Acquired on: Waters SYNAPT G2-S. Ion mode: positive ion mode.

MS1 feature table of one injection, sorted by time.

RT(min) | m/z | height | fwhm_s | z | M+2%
8.70 | 228.232 | 6.8e2 | 6 | - | -
8.70 | 312.362 | 6.1e2 | 15 | - | -
8.70 | 305.245 | 4.3e2 | 27 | - | -
8.70 | 444.404 | 3.9e2 | 4 | - | -
8.70 | 810.426 | 3.5e2 | 27 | 1 | 47
8.70 | 351.099 | 3.1e2 | 18 | - | -
8.70 | 175.132 | 2.8e2 | 9 | - | -
8.72 | 644.494 | 4.2e3 | 3 | - | -
8.72 | 688.519 | 2.2e3 | 4 | 1 | -
8.72 | 702.533 | 7.9e2 | 8 | - | -
8.72 | 430.390 | 7.0e2 | 12 | - | -
8.72 | 571.463 | 5.7e2 | 17 | - | -
8.72 | 445.258 | 4.1e2 | 5 | - | -
8.72 | 355.281 | 3.9e2 | 12 | - | -
8.74 | 311.256 | 8.7e2 | 7 | 1 | -
8.74 | 361.369 | 5.3e2 | 6 | - | -
8.75 | 672.524 | 1.3e3 | 5 | 1 | -
8.75 | 539.416 | 8.3e2 | 4 | - | -
8.75 | 737.261 | 6.8e2 | 5 | 1 | -
8.75 | 379.128 | 5.1e2 | 7 | - | -
8.75 | 618.420 | 4.4e2 | 6 | - | -
8.75 | 577.369 | 4.0e2 | 4 | - | -
8.75 | 526.388 | 3.7e2 | 8 | - | -
8.75 | 645.466 | 3.5e2 | 10 | - | -
8.75 | 662.443 | 3.4e2 | 4 | - | -
8.75 | 823.318 | 2.8e2 | 19 | - | -
8.77 | 451.362 | 4.6e3 | 5 | - | -
8.77 | 424.363 | 3.2e3 | 3 | 1 | -
8.77 | 818.613 | 5.3e2 | 8 | - | -
8.77 | 733.515 | 3.5e2 | 5 | - | -
8.77 | 547.356 | 3.1e2 | 10 | - | -
8.79 | 407.337 | 6.2e3 | 3 | 1 | -
8.79 | 341.266 | 4.0e3 | 3 | - | -
8.79 | 357.241 | 1.8e3 | 4 | - | -
8.79 | 151.097 | 1.6e3 | 4 | - | -
8.79 | 195.123 | 1.3e3 | 5 | - | -
8.79 | 133.087 | 8.2e2 | 7 | - | -
8.79 | 746.557 | 4.1e2 | 7 | 1 | -
8.79 | 239.148 | 3.4e2 | 9 | - | -
8.79 | 439.378 | 3.2e2 | 9 | - | -
8.79 | 574.395 | 3.0e2 | 4 | - | -
8.82 | 363.154 | 1.2e3 | 12 | - | -
8.82 | 550.626 | 5.8e2 | 9 | - | -
8.82 | 512.378 | 4.6e2 | 9 | - | -
8.82 | 484.254 | 3.6e2 | 9 | - | -
8.82 | 327.255 | 3.2e2 | 19 | - | -
8.84 | 336.252 | 1.2e3 | 4 | - | -
8.84 | 886.609 | 3.7e2 | 8 | - | -
8.84 | 930.639 | 3.4e2 | 9 | - | -
8.86 | 442.314 | 6.7e2 | 4 | - | -
8.86 | 383.221 | 5.2e2 | 3 | - | -
8.86 | 517.334 | 4.4e2 | 75 | - | -
8.86 | 354.285 | 3.6e2 | 73 | - | -
8.87 | 427.247 | 1.0e3 | 4 | - | -
8.87 | 842.583 | 6.1e2 | 7 | - | -
8.90 | 754.533 | 5.7e2 | 8 | - | -
8.90 | 521.378 | 5.5e2 | 14 | - | -
8.90 | 754.525 | 4.7e2 | 8 | - | -
8.90 | 429.238 | 4.1e2 | 11 | - | -
8.90 | 642.478 | 3.5e2 | 6 | - | -
8.92 | 397.379 | 1.8e3 | 5 | 1 | -
8.92 | 730.568 | 1.4e3 | 6 | 1 | -
8.92 | 710.506 | 6.5e2 | 5 | - | -
8.92 | 556.409 | 6.4e2 | 9 | - | -
8.92 | 533.314 | 4.9e2 | 6 | - | -
8.92 | 812.570 | 4.7e2 | 6 | - | -
8.92 | 666.480 | 3.7e2 | 6 | - | -
8.92 | 540.377 | 3.4e2 | 9 | - | -
8.92 | 470.350 | 3.2e2 | 9 | - | -
8.92 | 663.453 | 3.1e2 | 9 | - | -
8.94 | 340.394 | 1.9e3 | 4 | - | -
8.94 | 161.060 | 1.6e3 | 3 | - | -
8.94 | 327.230 | 1.1e3 | 8 | - | -
8.94 | 680.492 | 8.8e2 | 10 | - | -
8.94 | 768.539 | 6.0e2 | 8 | - | -
8.94 | 550.344 | 4.7e2 | 30 | - | -
8.94 | 834.615 | 3.7e2 | 10 | 1 | -
8.94 | 839.288 | 3.3e2 | 29 | - | -
8.95 | 724.521 | 8.5e2 | 7 | 1 | -
8.95 | 768.548 | 8.0e2 | 7 | 1 | -
8.95 | 133.065 | 4.1e2 | 12 | - | -
8.95 | 441.320 | 3.4e2 | 9 | - | -
8.95 | 638.385 | 3.4e2 | 11 | - | -
8.95 | 952.725 | 3.2e2 | 7 | - | -
8.97 | 311.256 | 5.2e3 | 6 | 1 | -
8.97 | 746.561 | 1.9e3 | 5 | 1 | -
8.97 | 600.428 | 1.4e3 | 14 | - | -
8.97 | 680.498 | 9.8e2 | 7 | 1 | -
8.97 | 636.470 | 8.6e2 | 5 | 1 | -
8.97 | 790.585 | 7.1e2 | 6 | - | -
8.99 | 702.536 | 2.1e3 | 5 | - | -
8.99 | 489.286 | 6.4e2 | 11 | - | -
8.99 | 578.436 | 4.0e2 | 5 | - | -
8.99 | 371.228 | 3.2e2 | 12 | - | -
8.99 | 592.442 | 2.9e2 | 6 | - | -
8.99 | 217.105 | 2.8e2 | 19 | - | -
9.01 | 658.509 | 2.7e3 | 4 | 1 | -
9.01 | 427.246 | 1.1e3 | 7 | - | -
9.01 | 443.221 | 7.5e2 | 8 | - | -
9.01 | 255.233 | 4.1e2 | 5 | - | -
9.01 | 350.256 | 3.6e2 | 22 | - | -
9.01 | 439.425 | 3.5e2 | 8 | - | -
9.01 | 355.262 | 3.0e2 | 6 | - | -
9.01 | 283.174 | 2.9e2 | 10 | - | -
9.01 | 820.565 | 2.8e2 | 33 | - | -
9.02 | 570.457 | 5.0e3 | 4 | 1 | -
9.02 | 256.264 | 3.5e3 | 3 | - | -
9.02 | 377.170 | 3.4e3 | 8 | 1 | -
9.02 | 614.483 | 2.6e3 | 4 | 1 | -
9.02 | 393.144 | 1.3e3 | 5 | - | -
9.02 | 838.662 | 5.9e2 | 29 | - | -
9.02 | 301.075 | 4.4e2 | 30 | - | -
9.02 | 355.189 | 4.0e2 | 7 | - | -
9.02 | 306.279 | 4.0e2 | 19 | - | -
9.02 | 451.326 | 2.8e2 | 29 | - | -
9.02 | 843.685 | 2.8e2 | 7 | - | -
9.04 | 337.235 | 2.7e3 | 3 | - | -
9.04 | 411.395 | 8.9e2 | 7 | - | -
9.04 | 503.332 | 6.0e2 | 7 | - | -
9.04 | 439.194 | 2.8e2 | 16 | - | -
9.06 | 482.405 | 5.8e3 | 3 | 1 | -
9.06 | 438.379 | 4.5e3 | 4 | 1 | -
9.06 | 896.463 | 3.1e3 | 3 | - | -
9.06 | 901.419 | 2.7e3 | 3 | - | -
9.06 | 917.392 | 2.4e3 | 3 | - | -
9.06 | 355.283 | 2.2e3 | 5 | - | -
9.06 | 333.300 | 2.1e3 | 3 | - | -
9.06 | 465.377 | 2.1e3 | 3 | 1 | -
9.06 | 371.255 | 1.6e3 | 5 | - | -
9.06 | 171.139 | 1.3e3 | 4 | - | -
9.06 | 151.097 | 1.3e3 | 4 | - | -
9.06 | 443.334 | 1.0e3 | 3 | - | -
9.06 | 415.282 | 7.8e2 | 5 | - | -
9.06 | 700.514 | 3.8e2 | 8 | - | -
9.06 | 561.364 | 2.8e2 | 26 | - | -
9.07 | 725.256 | 1.2e3 | 5 | - | -
9.07 | 343.075 | 6.9e2 | 11 | - | -
9.07 | 437.288 | 6.4e2 | 10 | - | -
9.07 | 554.425 | 3.9e2 | 16 | - | -
9.07 | 199.181 | 3.8e2 | 22 | - | -
9.07 | 689.477 | 3.7e2 | 13 | - | -
9.07 | 489.280 | 3.7e2 | 12 | - | -
9.07 | 481.313 | 2.9e2 | 8 | - | -
9.09 | 788.609 | 1.6e3 | 4 | 1 | -
9.09 | 282.279 | 1.5e3 | 4 | - | -
9.09 | 327.101 | 1.2e3 | 10 | - | -
9.09 | 311.127 | 1.0e3 | 8 | - | -
9.09 | 823.311 | 4.9e2 | 14 | - | -
9.09 | 836.625 | 4.4e2 | 4 | - | -
9.09 | 591.219 | 4.2e2 | 17 | - | -
9.09 | 663.463 | 3.2e2 | 9 | - | -
9.09 | 621.363 | 3.2e2 | 26 | - | -
9.09 | 866.684 | 2.9e2 | 16 | - | -
9.11 | 818.605 | 2.3e3 | 11 | 1 | 12
9.11 | 279.093 | 1.8e3 | 250 | - | -
9.11 | 784.582 | 1.0e3 | 15 | 1 | 23
9.11 | 395.206 | 9.9e2 | 4 | - | -
9.11 | 908.705 | 7.7e2 | 14 | 1 | -
9.11 | 836.615 | 7.6e2 | 30 | - | -
9.11 | 429.264 | 6.9e2 | 8 | - | -
9.11 | 510.403 | 5.5e2 | 16 | - | -
9.11 | 240.232 | 4.0e2 | 9 | - | -
9.11 | 495.327 | 3.7e2 | 6 | - | -
9.11 | 484.254 | 3.4e2 | 31 | - | -
9.13 | 830.546 | 1.1e3 | 5 | 1 | -
9.13 | 325.213 | 6.9e2 | 6 | - | -
9.13 | 816.582 | 6.6e2 | 9 | 1 | -
9.13 | 689.486 | 6.5e2 | 17 | - | -
9.13 | 908.692 | 6.4e2 | 15 | 1 | -
9.13 | 399.251 | 5.7e2 | 16 | - | -
9.13 | 236.167 | 5.4e2 | 20 | - | -
9.13 | 376.319 | 4.8e2 | 8 | - | -
9.13 | 535.253 | 4.6e2 | 10 | - | -
9.13 | 839.661 | 4.2e2 | 10 | - | -
9.13 | 841.583 | 3.4e2 | 10 | - | -
9.13 | 796.734 | 3.3e2 | 8 | - | -
9.13 | 882.692 | 3.3e2 | 18 | - | -
9.13 | 733.546 | 3.3e2 | 14 | - | -
9.13 | 297.143 | 3.0e2 | 9 | - | -
9.13 | 738.569 | 2.9e2 | 24 | - | -
9.13 | 810.749 | 2.8e2 | 8 | - | -
9.14 | 451.302 | 8.4e2 | 8 | - | -
9.14 | 457.291 | 6.7e2 | 10 | - | -
9.14 | 607.449 | 3.9e2 | 6 | - | -
9.14 | 395.168 | 3.1e2 | 24 | - | -
9.14 | 313.185 | 2.8e2 | 16 | - | -
9.17 | 462.291 | 5.3e2 | 27 | - | -
9.17 | 570.458 | 4.4e2 | 31 | - | -
9.17 | 149.024 | 3.9e2 | 13 | - | -
9.17 | 455.275 | 3.2e2 | 22 | - | -
9.17 | 414.269 | 3.0e2 | 27 | - | -
9.17 | 689.533 | 2.8e2 | 17 | - | -
9.19 | 325.272 | 2.6e3 | 7 | - | -
9.19 | 864.676 | 1.6e3 | 18 | 1 | -
9.19 | 733.511 | 6.0e2 | 19 | - | -
9.19 | 865.671 | 5.4e2 | 11 | - | -
9.19 | 400.414 | 4.6e2 | 4 | - | -
9.19 | 337.104 | 3.6e2 | 23 | - | -
9.19 | 473.267 | 3.4e2 | 9 | - | -
9.21 | 832.597 | 9.3e2 | 8 | 1 | -
9.21 | 848.630 | 9.0e2 | 8 | - | -
9.21 | 575.103 | 6.1e2 | 5 | - | -
9.21 | 557.406 | 4.2e2 | 20 | - | -
9.21 | 876.621 | 3.9e2 | 7 | - | -
9.21 | 482.401 | 3.6e2 | 18 | - | -
9.21 | 577.440 | 3.4e2 | 8 | - | -
9.22 | 760.579 | 2.0e3 | 5 | - | -
9.22 | 804.603 | 1.6e3 | 5 | - | -
9.22 | 600.431 | 1.5e3 | 39 | - | -
9.22 | 788.573 | 1.4e3 | 6 | 1 | -
9.22 | 357.211 | 8.6e2 | 22 | - | -
9.22 | 794.636 | 7.6e2 | 12 | 1 | -
9.22 | 441.321 | 6.4e2 | 6 | - | -
9.22 | 818.619 | 5.2e2 | 18 | - | -
9.22 | 266.174 | 2.9e2 | 13 | - | -
9.24 | 716.550 | 2.8e3 | 3 | 1 | -
9.24 | 700.520 | 2.2e3 | 10 | 1 | 21
9.24 | 744.545 | 1.9e3 | 6 | 1 | -
9.24 | 381.276 | 1.2e3 | 4 | - | -
9.24 | 815.579 | 1.1e3 | 7 | 1 | -
9.24 | 717.551 | 1.0e3 | 3 | - | -
9.24 | 599.416 | 7.0e2 | 4 | - | -
9.24 | 613.468 | 6.1e2 | 9 | 1 | -
9.24 | 760.569 | 6.0e2 | 11 | - | -
9.24 | 659.405 | 5.9e2 | 5 | - | -
9.24 | 485.346 | 4.2e2 | 6 | - | -
9.24 | 551.353 | 3.8e2 | 11 | - | -
9.24 | 594.368 | 3.5e2 | 26 | - | -
9.24 | 841.591 | 3.4e2 | 9 | - | -
9.26 | 672.524 | 3.8e3 | 4 | 1 | -
9.26 | 656.494 | 3.0e3 | 7 | 1 | 12
9.26 | 846.649 | 1.4e3 | 4 | 1 | -
9.26 | 283.263 | 1.2e3 | 7 | - | -
9.26 | 684.518 | 8.6e2 | 9 | - | -
9.26 | 529.367 | 7.3e2 | 7 | - | -
9.26 | 633.396 | 6.9e2 | 6 | - | -
9.26 | 946.667 | 5.8e2 | 6 | 1 | -
9.26 | 645.451 | 4.3e2 | 12 | - | -
9.26 | 283.175 | 3.8e2 | 15 | - | -
9.26 | 600.465 | 3.1e2 | 9 | - | -
9.26 | 953.732 | 3.1e2 | 16 | - | -
9.27 | 628.499 | 4.9e3 | 6 | 1 | -
9.27 | 858.614 | 2.6e3 | 7 | 1 | 17
9.27 | 612.468 | 1.9e3 | 7 | 1 | 20
9.27 | 902.641 | 1.3e3 | 5 | 1 | -
9.27 | 568.442 | 1.2e3 | 4 | - | -
9.27 | 551.415 | 1.1e3 | 5 | 1 | -
9.27 | 589.372 | 1.1e3 | 4 | - | -
9.27 | 573.397 | 9.9e2 | 5 | 1 | -
9.27 | 595.440 | 8.6e2 | 5 | - | -
9.27 | 250.177 | 7.5e2 | 7 | - | -
9.27 | 355.152 | 7.1e2 | 9 | - | -
9.27 | 677.424 | 6.7e2 | 6 | - | -
9.27 | 545.345 | 6.7e2 | 4 | - | -
9.27 | 365.137 | 5.5e2 | 19 | - | -
9.27 | 835.515 | 4.9e2 | 6 | - | -
9.27 | 721.449 | 4.3e2 | 9 | - | -
9.27 | 661.451 | 3.7e2 | 8 | - | -
9.27 | 173.079 | 3.4e2 | 23 | - | -
9.27 | 362.303 | 3.3e2 | 6 | - | -
9.27 | 663.455 | 3.1e2 | 5 | - | -
9.27 | 783.601 | 2.9e2 | 8 | - | -
9.27 | 621.367 | 2.8e2 | 10 | - | -
9.29 | 540.447 | 5.7e3 | 3 | - | -
9.29 | 584.472 | 4.9e3 | 4 | 1 | -
9.29 | 814.585 | 4.7e3 | 7 | 1 | 18
9.29 | 425.409 | 1.9e3 | 4 | - | -
9.29 | 820.649 | 1.5e3 | 26 | 1 | 33
9.29 | 617.425 | 8.6e2 | 5 | - | -
9.29 | 908.705 | 7.2e2 | 12 | - | -
9.29 | 539.385 | 3.7e2 | 12 | - | -
9.29 | 952.733 | 3.1e2 | 40 | - | -
9.29 | 694.545 | 3.1e2 | 16 | - | -
9.31 | 435.368 | 4.5e3 | 3 | - | -
9.31 | 452.394 | 3.3e3 | 3 | - | -
9.31 | 479.394 | 2.0e3 | 6 | - | -
9.31 | 511.360 | 1.2e3 | 5 | - | -
9.31 | 371.126 | 8.7e2 | 7 | - | -
9.31 | 791.489 | 7.3e2 | 9 | 1 | -
9.31 | 732.496 | 6.2e2 | 6 | - | -
9.31 | 523.419 | 5.9e2 | 5 | - | -
9.31 | 753.533 | 5.3e2 | 6 | - | -
9.31 | 240.232 | 3.9e2 | 30 | - | -
9.33 | 599.412 | 3.3e3 | 4 | 1 | -
9.33 | 309.279 | 3.1e3 | 8 | 1 | -
9.33 | 594.457 | 3.1e3 | 6 | 1 | -
9.33 | 615.386 | 2.9e3 | 4 | 1 | 14
9.33 | 555.388 | 2.8e3 | 6 | 1 | -
9.33 | 577.431 | 2.8e3 | 5 | 1 | -
9.33 | 369.298 | 2.5e3 | 5 | - | -
9.33 | 703.438 | 2.1e3 | 5 | 1 | -
9.33 | 385.272 | 2.0e3 | 5 | - | -
9.33 | 151.097 | 1.6e3 | 4 | - | -
9.33 | 665.483 | 1.6e3 | 6 | 1 | -
9.33 | 533.403 | 1.4e3 | 4 | 1 | -
9.33 | 571.360 | 1.4e3 | 5 | 1 | -
9.33 | 747.465 | 1.4e3 | 6 | 1 | -
9.33 | 550.429 | 8.7e2 | 7 | 1 | -
9.33 | 133.086 | 8.1e2 | 5 | - | -
9.33 | 195.122 | 7.7e2 | 7 | - | -
9.33 | 777.624 | 7.0e2 | 27 | - | -
9.33 | 709.510 | 6.8e2 | 6 | 1 | -
9.33 | 387.103 | 4.8e2 | 5 | - | -
9.33 | 177.112 | 4.4e2 | 30 | - | -
9.33 | 636.475 | 4.3e2 | 7 | - | -
9.33 | 781.574 | 3.6e2 | 9 | - | -
9.33 | 549.338 | 3.1e2 | 4 | - | -
9.33 | 189.113 | 2.8e2 | 18 | - | -
9.34 | 659.413 | 3.0e3 | 6 | 1 | -
9.34 | 621.457 | 2.9e3 | 6 | 1 | -
9.34 | 643.439 | 2.0e3 | 5 | 1 | -
9.34 | 687.467 | 1.1e3 | 6 | - | -
9.34 | 732.509 | 8.9e2 | 22 | - | -
9.34 | 473.308 | 6.4e2 | 24 | - | -
9.34 | 522.386 | 4.3e2 | 7 | - | -
9.34 | 646.456 | 3.6e2 | 7 | - | -
9.34 | 841.575 | 3.5e2 | 19 | - | -
9.34 | 393.299 | 3.5e2 | 38 | - | -
9.34 | 150.113 | 3.4e2 | 32 | - | -
9.34 | 666.477 | 2.9e2 | 6 | - | -
9.36 | 379.194 | 3.1e2 | 6 | - | -
9.36 | 850.783 | 3.0e2 | 11 | - | -
9.38 | 521.386 | 7.5e2 | 9 | - | -
9.38 | 469.352 | 5.4e2 | 12 | - | -
9.38 | 512.374 | 4.4e2 | 15 | - | -
9.38 | 839.664 | 3.7e2 | 7 | - | -
9.38 | 728.554 | 3.0e2 | 14 | - | -
9.38 | 439.196 | 2.8e2 | 15 | - | -
9.39 | 577.436 | 6.3e2 | 8 | - | -
9.39 | 691.488 | 3.3e2 | 10 | - | -
9.41 | 904.690 | 1.0e3 | 6 | - | -
9.41 | 870.647 | 3.9e2 | 15 | - | -
9.41 | 533.316 | 3.8e2 | 9 | - | -
9.41 | 751.609 | 2.8e2 | 7 | - | -
9.44 | 355.285 | 1.7e3 | 10 | - | -
9.44 | 758.568 | 1.6e3 | 27 | 1 | -
9.44 | 565.385 | 1.4e3 | 19 | - | -
9.44 | 549.412 | 1.4e3 | 29 | - | -
9.44 | 327.252 | 1.3e3 | 9 | - | -
9.44 | 516.423 | 1.3e3 | 6 | - | -
9.44 | 544.457 | 1.0e3 | 7 | - | -
9.44 | 843.683 | 9.0e2 | 6 | - | -
9.44 | 297.240 | 8.5e2 | 7 | - | -
9.44 | 824.761 | 8.2e2 | 6 | - | -
9.44 | 796.736 | 8.2e2 | 5 | 1 | -
9.44 | 439.426 | 8.1e2 | 7 | - | -
9.44 | 822.752 | 7.9e2 | 14 | - | -
9.44 | 815.709 | 7.3e2 | 11 | 1 | -
9.44 | 414.429 | 7.2e2 | 6 | - | -
9.44 | 337.273 | 7.1e2 | 27 | - | -
9.44 | 399.178 | 7.0e2 | 7 | - | -
9.44 | 848.769 | 6.9e2 | 7 | - | -
9.44 | 415.152 | 6.9e2 | 7 | - | -
9.44 | 522.381 | 6.6e2 | 14 | - | -
9.44 | 545.459 | 6.2e2 | 12 | - | -
9.44 | 133.064 | 6.1e2 | 10 | - | -
9.44 | 313.274 | 6.0e2 | 33 | - | -
9.44 | 813.692 | 5.4e2 | 9 | - | -
9.44 | 837.624 | 5.0e2 | 12 | - | -
9.44 | 451.302 | 4.8e2 | 8 | - | -
9.44 | 839.286 | 4.7e2 | 16 | - | -
9.44 | 814.597 | 4.7e2 | 10 | - | -
9.44 | 829.724 | 4.5e2 | 14 | 1 | -
9.44 | 898.775 | 4.5e2 | 11 | - | -
9.44 | 665.425 | 4.5e2 | 5 | - | -
9.44 | 661.535 | 4.3e2 | 12 | - | -
9.44 | 818.667 | 4.1e2 | 31 | - | -
9.44 | 801.697 | 4.1e2 | 20 | - | -
9.44 | 523.473 | 4.0e2 | 10 | - | -
9.44 | 811.757 | 4.0e2 | 15 | - | -
9.44 | 773.663 | 3.5e2 | 20 | - | -
9.44 | 808.736 | 3.4e2 | 13 | 1 | -
9.44 | 803.642 | 3.4e2 | 8 | - | -
9.44 | 313.214 | 3.1e2 | 8 | - | -
9.44 | 821.665 | 3.1e2 | 9 | - | -
9.44 | 876.799 | 3.0e2 | 12 | - | -
9.44 | 635.474 | 3.0e2 | 12 | - | -
9.44 | 494.353 | 2.9e2 | 13 | - | -
9.46 | 688.483 | 1.2e3 | 51 | - | -
9.46 | 565.388 | 8.4e2 | 14 | - | -
9.46 | 479.334 | 3.7e2 | 21 | - | -
9.46 | 575.504 | 3.3e2 | 21 | - | -
9.46 | 703.543 | 2.9e2 | 17 | - | -
9.47 | 319.284 | 1.5e3 | 7 | 1 | -
9.47 | 459.179 | 1.2e3 | 7 | - | -
9.47 | 341.266 | 1.2e3 | 7 | - | -
9.47 | 443.205 | 9.2e2 | 4 | - | -
9.47 | 705.503 | 6.3e2 | 22 | 1 | -
9.47 | 819.619 | 6.0e2 | 9 | - | -
9.47 | 357.147 | 5.7e2 | 10 | - | -
9.47 | 689.525 | 5.1e2 | 9 | 1 | -
9.47 | 373.120 | 5.0e2 | 11 | - | -
9.47 | 768.547 | 5.0e2 | 12 | - | -
9.47 | 475.151 | 5.0e2 | 5 | - | -
9.47 | 593.367 | 4.3e2 | 8 | - | -
9.47 | 665.501 | 3.9e2 | 6 | - | -
9.47 | 460.190 | 3.7e2 | 13 | - | -
9.47 | 761.603 | 3.5e2 | 7 | - | -
9.47 | 853.728 | 3.1e2 | 19 | - | -
9.47 | 799.679 | 2.8e2 | 18 | - | -
